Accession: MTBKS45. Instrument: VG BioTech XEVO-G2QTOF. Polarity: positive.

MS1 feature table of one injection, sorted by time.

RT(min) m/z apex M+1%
2.27 147.068 3.1e2 -
2.27 125.022 2.9e2 -
2.28 130.969 3.3e2 -
2.28 186.955 5.2e2 -
2.28 141.956 3.2e2 -
2.28 226.069 4.2e2 -
2.28 158.001 3.1e2 -
2.29 130.966 3.2e2 -
2.29 110.019 4.4e2 -
2.29 275.110 3.5e2 -
2.29 111.020 3.0e2 -
2.30 141.958 4.0e2 -
2.30 306.040 6.3e2 -
2.30 358.088 3.8e2 -
2.30 158.003 3.1e2 -
2.30 231.051 2.8e2 -
2.30 145.051 3.1e2 -
2.32 127.039 3.6e2 -
2.32 109.028 2.6e2 -
2.33 111.020 4.1e2 -
2.34 358.091 4.8e2 -
2.34 327.045 5.0e2 -
2.35 103.054 4.1e2 -
2.35 279.094 2.7e2 -
2.36 394.132 5.3e2 30
2.37 196.059 2.8e2 -
2.37 186.956 4.8e2 -
2.37 158.002 3.8e2 -
2.39 486.212 3.9e2 -
2.39 385.112 3.9e2 13
2.39 110.017 3.2e2 -
2.40 141.958 4.1e2 -
2.40 359.092 2.7e2 -
2.41 186.958 5.1e2 -
2.41 320.136 6.1e2 -
2.41 373.046 3.4e2 -
2.42 111.019 3.3e2 -
2.42 140.071 4.1e2 18
2.43 112.076 4.9e2 -
2.43 161.064 3.8e2 -
2.43 162.056 4.6e2 -
2.44 171.993 2.8e2 -
2.44 389.038 4.1e2 -
2.44 485.215 3.7e2 -
2.44 161.061 4.2e2 -
2.44 642.109 3.2e2 -
2.45 643.115 2.7e2 -
2.45 317.090 4.3e2 -
2.45 213.038 3.0e2 -
2.46 109.028 3.7e2 -
2.46 194.087 2.6e2 -
2.47 240.051 4.4e2 -
2.47 130.966 3.6e2 -
2.47 334.059 2.6e2 -
2.47 141.958 4.6e2 -
2.48 158.001 2.8e2 -
2.48 221.127 2.7e2 -
2.48 206.043 3.9e2 -
2.50 111.023 3.5e2 -
2.51 158.004 3.8e2 -
2.51 111.019 3.0e2 -
2.51 166.087 2.9e2 -
2.52 110.020 3.8e2 -
2.54 158.084 3.9e2 20
2.54 319.129 5.7e2 -
2.54 130.968 4.0e2 -
2.55 355.114 4.7e2 -
2.55 171.149 2.7e2 -
2.55 128.950 2.8e2 -
2.56 175.120 3.4e2 -
2.56 182.984 3.0e2 -
2.57 158.003 3.8e2 -
2.57 199.059 4.5e2 -
2.57 130.968 3.7e2 -
2.59 158.084 3.5e2 -
2.59 207.067 4.1e2 -
2.59 400.145 6.0e2 26
2.61 175.120 3.1e2 -
2.61 279.096 2.6e2 -
2.61 125.023 3.0e2 -
2.63 110.020 4.0e2 -
2.63 400.149 3.3e2 -
2.63 146.116 2.7e2 -
2.64 238.090 3.9e2 -
2.67 113.963 2.9e2 -
2.67 111.023 3.3e2 -
2.67 182.986 2.7e2 -
2.68 141.960 4.9e2 -
2.69 110.020 3.9e2 -
2.69 538.195 4.8e2 -
2.70 538.186 3.8e2 -
2.70 284.991 3.3e2 -
2.71 339.108 2.7e2 -
2.73 360.103 2.8e2 -
2.74 158.003 3.7e2 -
2.75 182.985 2.8e2 -
2.76 110.021 3.9e2 -
2.77 130.966 4.7e2 -
2.77 111.020 5.0e2 -
2.78 158.004 4.1e2 -
2.79 392.146 3.4e2 -
2.80 154.994 2.7e2 -
2.81 160.079 4.5e2 -
2.81 128.951 2.8e2 -
2.81 141.959 4.4e2 -
2.82 110.021 4.4e2 -
2.83 413.145 3.0e2 -
2.83 206.102 5.3e2 -
2.83 413.140 4.7e2 -
2.83 146.060 4.3e2 -
2.83 130.968 3.3e2 -
2.84 474.975 5.0e2 -
2.84 529.240 2.6e2 -
2.85 206.097 5.4e2 -
2.85 380.060 4.3e2 -
2.85 130.964 3.0e2 -
2.85 279.098 3.3e2 -
2.85 616.076 2.9e2 -
2.85 146.063 4.3e2 -
2.85 616.086 2.8e2 -
2.85 206.100 4.1e2 -
2.85 163.044 3.6e2 -
2.85 380.066 3.2e2 -
2.85 147.030 3.2e2 -
2.86 475.979 5.8e2 -
2.86 164.034 2.7e2 -
2.86 446.013 2.9e2 -
2.86 158.964 6.4e2 -
2.86 344.093 3.8e2 35
2.86 117.091 2.9e2 -
2.87 763.156 5.2e2 -
2.87 196.048 3.8e2 -
2.87 164.042 2.7e2 -
2.87 477.986 2.9e2 -
2.87 196.045 3.5e2 -
2.87 163.042 3.8e2 -
2.87 396.017 3.0e2 -
2.87 479.973 2.8e2 -
2.88 475.981 6.3e2 -
2.88 396.018 3.9e2 -
2.88 110.022 2.8e2 -
2.88 155.033 4.9e2 -
2.88 130.967 3.5e2 -
2.88 171.150 3.0e2 -
2.88 164.036 2.9e2 -
2.88 181.049 3.3e2 -
2.88 111.019 2.7e2 -
2.89 474.970 2.8e2 -
2.89 155.035 3.6e2 -
2.89 158.001 3.1e2 -
2.90 279.095 2.8e2 -
2.90 112.016 2.7e2 -
2.91 158.004 3.3e2 -
2.91 131.048 2.9e2 -
2.91 186.952 2.8e2 -
2.92 186.957 6.1e2 -
2.93 128.950 2.7e2 -
2.94 110.020 4.5e2 -
2.94 158.081 2.8e2 -
2.95 182.984 2.6e2 -
2.95 130.967 3.9e2 -
2.97 179.111 2.6e2 -
2.98 128.950 2.8e2 -
2.98 111.020 4.3e2 -
2.99 141.960 3.7e2 -
3.00 113.963 3.5e2 -
3.00 413.048 2.6e2 -
3.00 186.957 6.4e2 -
3.01 158.002 4.6e2 -
3.01 182.989 3.0e2 -
3.02 141.958 2.9e2 -
3.02 432.184 3.0e2 -
3.02 175.039 4.5e2 -
3.03 440.043 5.7e2 -
3.03 224.067 2.7e2 -
3.03 204.123 3.6e2 -
3.03 467.081 3.1e2 -
3.03 548.028 3.1e2 -
3.04 203.129 4.7e2 -
3.04 452.119 4.0e2 -
3.04 175.119 2.9e2 -
3.04 381.139 4.3e2 -
3.05 425.078 3.9e2 -
3.05 416.153 4.2e2 -
3.05 253.110 6.0e2 -
3.05 381.143 3.4e2 -
3.06 862.226 3.0e2 -
3.06 407.062 3.2e2 -
3.06 253.114 3.6e2 -
3.06 502.986 3.2e2 -
3.06 189.050 2.9e2 -
3.07 253.110 2.8e2 -
3.07 422.024 6.1e2 36
3.07 249.089 5.3e2 -
3.07 235.075 5.1e2 -
3.07 407.066 3.4e2 28
3.07 498.172 3.1e2 -
3.07 422.017 3.8e2 -
3.07 174.037 3.1e2 -
3.10 407.071 2.7e2 -
3.10 120.044 3.3e2 -
3.10 277.168 4.9e2 -
3.10 249.086 2.8e2 -
3.11 158.002 2.9e2 -
3.11 757.219 4.9e2 -
3.11 186.961 4.5e2 -
3.11 252.106 3.3e2 -
3.11 757.231 4.2e2 -
3.11 366.176 2.7e2 -
3.12 252.110 3.2e2 -
3.12 158.006 2.7e2 -
3.12 757.215 5.1e2 28
3.13 120.044 3.1e2 -
3.13 277.169 3.1e2 -
3.13 112.017 3.1e2 -
3.14 128.951 3.1e2 -
3.14 208.066 2.7e2 -
3.14 202.128 2.6e2 -
3.16 158.002 3.8e2 -
3.16 141.958 4.1e2 -
3.16 110.020 6.0e2 -
3.16 339.115 2.7e2 -
3.16 279.094 3.0e2 -
3.17 208.068 3.3e2 -
3.17 339.119 2.8e2 -
3.18 391.090 2.8e2 -
3.18 130.155 2.9e2 -
3.19 158.002 4.5e2 -
3.19 130.966 5.0e2 -
3.20 111.018 5.6e2 -
3.21 279.094 3.2e2 -
3.23 111.020 5.1e2 -
3.23 353.139 2.8e2 -
3.24 128.951 2.7e2 -
3.25 596.175 4.2e2 -
3.25 434.119 3.2e2 -
3.25 141.961 3.2e2 -
3.25 130.968 3.3e2 -
3.26 369.120 5.6e2 -
3.26 208.069 3.8e2 -
3.26 422.139 5.8e2 -
3.27 743.231 5.6e2 -
3.28 262.072 3.8e2 -
3.29 141.962 3.9e2 -
3.29 128.952 2.9e2 -
3.29 158.003 3.6e2 -
3.29 112.018 2.8e2 -
3.30 381.224 5.5e2 -
3.30 128.107 5.2e2 -
3.30 156.102 3.7e2 -
3.30 742.220 4.4e2 -
3.31 595.173 4.1e2 -
3.31 381.225 5.9e2 -
3.31 353.131 3.1e2 -
3.31 159.963 3.0e2 -
3.32 385.045 3.1e2 -
3.32 369.119 5.3e2 -
3.32 364.127 3.6e2 -
3.34 440.045 4.2e2 -
3.35 374.123 3.9e2 -
3.35 369.126 3.2e2 -
3.35 312.102 2.7e2 -
3.36 432.186 6.0e2 -
3.36 209.070 3.9e2 -
3.36 404.156 5.8e2 -
3.36 387.128 5.6e2 -
3.36 790.280 3.4e2 44
3.36 432.198 4.2e2 -
3.36 174.968 2.9e2 -
3.36 409.111 4.2e2 -
3.36 608.150 3.1e2 -
3.36 414.085 3.0e2 -
3.36 159.963 2.8e2 -
3.37 665.113 4.6e2 -
3.37 414.091 2.9e2 -
3.37 487.052 2.6e2 41
3.37 182.986 3.6e2 -
3.37 409.106 3.6e2 -
3.37 607.150 3.3e2 66
3.37 811.210 3.2e2 -
3.38 664.108 4.1e2 -
3.38 199.988 2.7e2 -
3.39 110.020 4.4e2 -
3.39 432.182 3.1e2 -
3.39 386.131 3.4e2 -
3.40 387.126 2.8e2 -
3.40 432.187 3.5e2 -
3.41 386.124 3.1e2 -
3.41 199.989 2.9e2 -
3.41 440.037 2.8e2 -
3.41 158.002 4.5e2 -
3.42 225.148 5.4e2 -
3.42 419.695 4.1e2 55
3.42 217.108 3.2e2 -
3.42 210.062 2.6e2 -
3.43 356.119 5.3e2 -
3.43 425.157 3.3e2 -
3.44 189.129 5.7e2 -
3.44 110.019 4.5e2 -
3.44 209.157 4.2e2 -
3.44 741.216 3.2e2 65
3.44 141.959 3.8e2 -
3.44 147.117 2.9e2 -
3.44 225.151 4.3e2 -
3.45 611.173 4.1e2 -
3.45 158.000 2.9e2 -
3.46 356.118 2.7e2 -
3.46 538.184 3.6e2 -
3.47 612.156 3.0e2 -
3.47 432.184 3.5e2 -
3.47 160.132 5.0e2 -
3.47 130.966 4.5e2 -
3.48 425.083 6.0e2 -
3.48 128.949 3.5e2 -
3.48 611.159 6.3e2 21
3.48 224.069 5.1e2 -
3.48 112.016 3.0e2 -
3.48 432.259 2.7e2 -
3.49 239.064 3.0e2 -
3.49 239.069 3.5e2 -
3.49 141.959 3.0e2 -
3.49 177.077 2.8e2 -
3.49 208.067 4.5e2 -
3.49 401.120 4.3e2 -
3.50 382.095 3.8e2 -
3.50 219.060 4.0e2 -
3.50 532.994 3.8e2 -
3.50 177.079 4.2e2 -
3.51 401.125 3.4e2 -
3.52 269.058 3.4e2 -
3.52 219.064 2.7e2 -
3.53 208.066 4.3e2 -
3.53 352.103 3.0e2 -
3.54 392.073 2.9e2 -
3.54 215.074 3.9e2 -
3.54 238.072 3.5e2 -
3.54 113.061 2.9e2 -
3.54 440.110 4.6e2 -
3.55 757.219 5.4e2 42
3.55 1343.348 4.1e2 -
3.55 149.096 5.8e2 12
3.55 154.991 2.7e2 -
3.55 173.133 2.8e2 -
3.55 163.111 5.7e2 -
3.55 227.161 3.9e2 -
3.55 111.021 3.9e2 -
3.56 161.131 3.7e2 -
3.56 1344.358 2.9e2 -
3.56 179.141 2.7e2 -
3.56 492.147 2.8e2 -
3.57 425.151 6.2e2 -
3.57 237.071 6.1e2 -
3.57 379.099 3.6e2 -
3.57 354.113 3.2e2 -
3.57 110.022 6.1e2 -
3.57 425.157 6.3e2 -
3.57 440.111 3.8e2 -
3.57 182.983 2.8e2 -
3.59 432.254 3.2e2 -
3.59 182.986 3.1e2 -
3.59 425.162 2.9e2 -
3.59 112.017 3.2e2 -
3.60 158.003 4.2e2 -
3.60 159.968 2.7e2 -
3.60 339.105 3.6e2 -
3.61 353.174 4.1e2 -
3.62 197.119 3.2e2 -
3.62 207.135 4.6e2 -
3.62 197.115 3.3e2 -
3.63 209.157 3.8e2 -
3.63 355.130 3.2e2 -
3.63 705.210 2.9e2 -
3.64 161.076 2.6e2 -
3.64 113.964 2.7e2 -
3.64 182.983 3.1e2 -
3.65 128.949 2.7e2 -
3.66 191.143 4.8e2 -
3.66 335.159 4.6e2 -
3.66 199.988 3.5e2 -
3.67 182.986 2.9e2 -
3.67 633.119 3.0e2 -
3.68 303.134 2.6e2 -
3.69 130.968 3.0e2 -
3.71 209.157 4.5e2 -
3.71 200.092 4.0e2 -
3.71 104.035 3.4e2 -
3.71 449.102 4.8e2 -
3.72 433.111 5.0e2 -
3.73 449.108 5.4e2 -
3.73 175.120 3.1e2 -
3.74 171.996 2.6e2 -
3.74 141.958 4.5e2 -
3.74 158.003 3.2e2 -
3.74 209.152 2.9e2 -
3.74 171.992 2.8e2 -
3.75 154.991 2.8e2 -
3.75 625.180 5.6e2 -
3.75 159.048 2.9e2 -
3.75 279.094 2.6e2 -
3.76 159.044 3.0e2 -
